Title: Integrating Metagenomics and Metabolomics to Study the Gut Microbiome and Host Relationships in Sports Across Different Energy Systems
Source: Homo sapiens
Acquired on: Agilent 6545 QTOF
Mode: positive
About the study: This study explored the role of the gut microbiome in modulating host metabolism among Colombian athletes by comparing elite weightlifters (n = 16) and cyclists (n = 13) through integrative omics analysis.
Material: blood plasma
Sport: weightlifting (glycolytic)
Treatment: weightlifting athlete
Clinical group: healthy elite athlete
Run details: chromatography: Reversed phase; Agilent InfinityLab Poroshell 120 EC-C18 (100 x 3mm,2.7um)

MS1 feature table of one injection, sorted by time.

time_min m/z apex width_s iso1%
10.43 102.013 1.3e3 9 -
10.44 374.328 2.0e3 4 -
10.44 242.285 1.5e3 4 -
10.46 104.107 3.3e3 8 -
10.46 416.338 1.7e3 6 -
10.46 105.044 1.4e3 10 -
10.48 77.039 3.1e3 8 -
10.49 317.358 6.0e3 5 -
10.49 298.311 3.3e3 4 -
10.49 415.211 2.0e3 5 -
10.51 255.138 2.6e3 4 -
10.51 534.318 1.9e3 4 -
10.53 357.279 5.3e3 4 -
10.53 300.290 2.1e3 7 -
10.53 509.335 1.8e3 4 -
10.53 314.305 1.7e3 8 -
10.53 337.275 1.5e3 4 -
10.54 258.280 7.4e3 5 22
10.54 272.296 5.7e3 4 9
10.54 360.348 5.0e3 4 -
10.54 454.330 1.8e3 4 -
10.54 151.039 1.5e3 4 -
10.56 305.118 6.5e3 4 28
10.56 251.128 1.6e3 11 -
10.58 256.300 5.5e3 7 26
10.59 212.238 7.9e3 5 18
10.59 344.279 2.3e3 9 -
10.61 361.274 2.2e3 6 -
10.61 305.336 2.0e3 6 -
10.61 121.101 1.4e3 5 -
10.63 422.327 3.9e3 4 -
10.63 593.243 2.6e3 4 -
10.63 536.293 2.5e3 4 -
10.63 476.314 1.8e3 5 -
10.63 457.231 1.3e3 3 -
10.64 516.307 8.3e3 4 29
10.64 184.073 7.4e3 4 -
10.64 104.107 6.6e3 4 -
10.64 632.275 2.9e3 5 -
10.64 583.254 2.4e3 5 -
10.64 466.353 2.2e3 4 -
10.64 583.212 1.8e3 5 -
10.64 324.218 1.6e3 5 -
10.64 140.068 1.5e3 14 -
10.64 548.242 1.3e3 6 -
10.64 651.199 1.3e3 8 -
10.64 532.280 1.2e3 5 -
10.66 504.307 1.2e3 4 -
10.66 607.252 1.2e3 4 -
10.68 281.052 8.4e3 4 -
10.68 225.043 6.4e3 4 -
10.68 344.316 6.2e3 4 -
10.68 297.083 2.9e3 4 -
10.68 282.051 2.2e3 4 -
10.68 255.233 1.9e3 5 -
10.71 135.044 4.2e3 98 -
10.71 105.033 2.7e3 6 -
10.73 544.341 1.9e3 5 33
10.74 107.049 3.0e3 14 -
10.77 314.306 6.6e3 4 25
10.77 412.321 3.1e3 5 30
10.77 257.226 2.8e3 5 -
10.77 296.295 2.6e3 4 -
10.77 97.953 1.7e3 8 -
10.79 418.306 5.1e3 4 28
10.79 286.312 1.5e3 5 -
10.82 102.055 1.5e3 4 -
10.82 102.947 1.3e3 4 -
10.84 579.293 5.4e3 5 31
10.84 585.372 1.4e3 18 -
10.86 269.118 3.3e3 4 -
10.86 295.227 3.1e3 5 -
10.86 409.220 2.1e3 4 -
10.87 442.354 1.8e3 7 -
10.87 277.217 1.3e3 6 -
10.89 526.293 6.6e3 4 28
10.89 483.249 5.8e3 4 25
10.89 609.229 5.5e3 6 43
10.89 574.259 4.4e3 5 51
10.89 780.554 3.3e3 8 -
10.89 385.274 3.2e3 4 -
10.89 546.797 2.8e3 4 -
10.89 588.314 2.4e3 4 58
10.89 622.265 2.4e3 4 -
10.89 200.201 1.8e3 5 -
10.89 70.942 1.7e3 17 -
10.89 242.284 1.6e3 6 -
10.89 531.322 1.5e3 4 -
10.89 585.254 1.5e3 7 -
10.89 667.186 1.4e3 5 -
10.89 548.801 1.3e3 4 -
10.89 624.263 1.2e3 5 -
10.91 98.984 7.4e3 6 -
10.91 1092.586 7.2e3 4 -
10.91 1001.656 4.4e3 4 -
10.91 865.343 3.1e3 4 38
10.91 630.295 3.1e3 6 28
10.91 621.303 3.1e3 4 -
10.91 658.292 2.9e3 6 -
10.91 642.247 2.7e3 5 -
